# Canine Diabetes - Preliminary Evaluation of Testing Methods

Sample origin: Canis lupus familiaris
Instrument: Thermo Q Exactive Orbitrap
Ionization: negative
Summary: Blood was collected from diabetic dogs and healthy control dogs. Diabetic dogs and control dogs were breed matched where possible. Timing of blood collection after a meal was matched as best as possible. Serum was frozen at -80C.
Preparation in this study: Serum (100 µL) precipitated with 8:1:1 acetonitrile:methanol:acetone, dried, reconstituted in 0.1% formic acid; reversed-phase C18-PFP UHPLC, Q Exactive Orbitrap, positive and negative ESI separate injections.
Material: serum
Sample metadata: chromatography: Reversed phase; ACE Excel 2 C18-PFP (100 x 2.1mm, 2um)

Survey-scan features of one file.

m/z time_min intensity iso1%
195.811 1.05 2.0e5 -
199.805 1.05 1.1e5 -
234.025 1.05 1.1e5 -
198.936 1.05 1.0e5 -
212.017 1.05 5.7e4 -
257.819 1.05 5.5e4 -
255.822 1.05 5.4e4 -
170.943 1.05 4.0e4 -
196.885 1.05 3.4e4 -
237.098 1.05 3.3e4 -
115.004 1.06 3.5e5 -
146.939 1.06 1.5e5 -
298.917 1.06 1.5e5 17
244.992 1.06 1.4e5 -
187.109 1.06 1.1e5 -
89.075 1.06 8.8e4 -
196.921 1.06 5.4e4 -
256.007 1.06 5.3e4 -
176.962 1.06 5.0e4 -
128.010 1.06 4.4e4 -
320.914 1.06 4.2e4 -
206.972 1.06 4.0e4 -
216.966 1.06 3.8e4 -
186.930 1.06 3.0e4 -
374.913 1.06 2.8e4 -
152.996 1.08 2.0e5 -
258.023 1.08 5.3e4 -
214.033 1.08 5.1e4 -
233.011 1.08 4.9e4 -
240.000 1.08 4.0e4 -
136.007 1.08 3.4e4 -
128.960 1.08 3.2e4 -
352.931 1.08 2.9e4 -
304.079 1.08 2.9e4 -
139.051 1.09 2.5e5 -
236.969 1.09 1.7e5 -
293.081 1.09 9.5e4 -
264.965 1.09 9.5e4 -
286.068 1.09 9.1e4 -
192.979 1.09 8.5e4 -
188.093 1.09 6.4e4 -
275.981 1.09 6.0e4 -
342.929 1.09 3.1e4 -
290.948 1.09 2.9e4 -
114.020 1.10 3.5e5 -
215.016 1.10 3.4e5 -
83.013 1.10 3.4e5 -
225.045 1.10 2.5e5 -
98.949 1.10 1.6e5 -
242.943 1.10 1.4e5 -
247.093 1.10 1.2e5 -
222.008 1.10 1.2e5 -
96.009 1.10 1.1e5 -
217.012 1.10 1.1e5 -
184.059 1.10 9.1e4 -
273.074 1.10 8.5e4 -
259.986 1.10 7.5e4 -
210.972 1.10 7.3e4 -
349.120 1.10 7.1e4 -
100.946 1.10 7.0e4 -
351.056 1.10 6.9e4 -
226.918 1.10 6.8e4 -
168.981 1.10 6.7e4 -
79.957 1.10 5.9e4 -
241.944 1.10 5.5e4 -
263.052 1.10 5.5e4 -
74.024 1.10 5.2e4 -
164.984 1.10 5.1e4 -
125.991 1.10 5.1e4 -
157.025 1.10 5.1e4 -
314.017 1.10 4.9e4 -
172.868 1.10 4.9e4 -
164.957 1.10 4.7e4 -
178.054 1.10 4.5e4 -
232.914 1.10 4.4e4 -
182.950 1.10 3.8e4 -
327.093 1.10 3.3e4 -
196.976 1.10 3.3e4 -
180.912 1.10 3.2e4 -
172.831 1.10 3.1e4 -
138.031 1.10 3.1e4 -
203.983 1.10 3.1e4 -
99.020 1.10 3.0e4 -
173.009 1.10 3.0e4 -
178.949 1.10 2.9e4 -
141.031 1.10 2.9e4 -
339.979 1.10 2.9e4 -
261.072 1.10 2.8e4 -
160.061 1.11 4.5e5 -
175.025 1.11 3.8e5 -
164.836 1.11 3.7e5 -
218.946 1.11 3.5e5 -
262.002 1.11 3.2e5 11
246.029 1.11 3.0e5 -
148.955 1.11 2.7e5 -
132.995 1.11 2.4e5 -
146.961 1.11 2.1e5 -
89.010 1.11 1.9e5 -
180.973 1.11 1.7e5 -
164.947 1.11 1.3e5 -
204.980 1.11 1.2e5 -
152.979 1.11 9.2e4 -
97.004 1.11 9.0e4 -
251.973 1.11 8.2e4 -
240.928 1.11 8.1e4 -
170.871 1.11 7.9e4 -
270.010 1.11 7.8e4 -
127.040 1.11 7.8e4 -
158.847 1.11 7.7e4 -
131.999 1.11 6.8e4 -
112.004 1.11 6.6e4 -
176.057 1.11 6.0e4 -
172.062 1.11 5.7e4 -
267.994 1.11 5.4e4 -
126.881 1.11 4.9e4 -
266.945 1.11 4.7e4 -
166.833 1.11 4.1e4 -
252.907 1.11 4.0e4 -
132.067 1.11 3.1e4 -
190.036 1.11 2.9e4 -
250.986 1.13 3.2e5 -
151.007 1.13 3.1e5 -
233.028 1.13 2.5e5 -
293.049 1.13 1.8e5 -
248.960 1.13 1.5e5 -
275.038 1.13 1.3e5 -
174.077 1.13 1.0e5 -
114.056 1.13 1.0e5 -
181.017 1.13 7.2e4 -
224.963 1.13 4.5e4 -
141.067 1.13 4.5e4 -
291.033 1.13 3.6e4 -
170.833 1.13 3.4e4 -
136.863 1.13 3.1e4 -
252.983 1.13 3.0e4 -
231.012 1.14 3.9e5 12
247.063 1.14 2.3e5 -
115.040 1.14 2.3e5 -
248.993 1.14 2.2e5 -
176.994 1.14 2.2e5 -
172.941 1.14 1.6e5 -
163.061 1.14 1.2e5 -
189.004 1.14 1.1e5 -
238.984 1.14 9.6e4 -
314.897 1.14 8.9e4 -
292.983 1.14 8.6e4 -
194.927 1.14 7.2e4 -
226.978 1.14 6.6e4 -
172.970 1.14 5.7e4 -
344.880 1.14 5.0e4 -
238.964 1.14 4.4e4 -
290.088 1.14 4.3e4 -
284.917 1.14 3.8e4 -
218.959 1.14 3.5e4 -
231.895 1.14 2.8e4 -
103.003 1.15 4.5e5 -
145.062 1.15 2.9e5 -
215.104 1.15 1.9e5 -
178.884 1.15 9.5e4 -
130.051 1.15 8.8e4 -
155.010 1.17 2.0e5 -
203.067 1.17 1.1e5 -
111.020 1.17 9.3e4 -
235.039 1.18 4.2e5 -
161.009 1.18 1.7e5 -
236.060 1.18 1.0e5 -
208.954 1.18 7.4e4 -
158.046 1.18 5.4e4 -
275.052 1.18 2.9e4 -
262.972 1.19 3.7e5 -
251.077 1.19 2.3e5 -
188.949 1.19 2.2e5 -
264.965 1.19 1.6e5 -
88.937 1.19 1.2e5 -
375.022 1.19 1.0e5 -
74.024 1.19 9.0e4 -
323.006 1.19 7.4e4 -
202.005 1.19 7.4e4 -
202.978 1.19 6.9e4 -
231.031 1.19 6.5e4 -
177.004 1.19 4.8e4 -
172.977 1.19 4.4e4 -
203.006 1.19 3.0e4 -
218.982 1.20 4.4e5 -
129.017 1.20 4.3e5 -
208.974 1.20 3.5e5 -
148.980 1.20 2.1e5 -
269.025 1.20 1.7e5 -
208.983 1.20 9.7e4 -
270.944 1.20 8.6e4 -
178.920 1.20 8.3e4 -
126.998 1.20 6.9e4 -
350.951 1.20 5.8e4 -
223.020 1.20 3.3e4 -
99.020 1.20 3.2e4 -
307.034 1.21 4.5e5 -
117.019 1.21 3.9e5 -
232.975 1.21 3.5e5 5
203.014 1.21 2.3e5 -
178.994 1.21 1.9e5 -
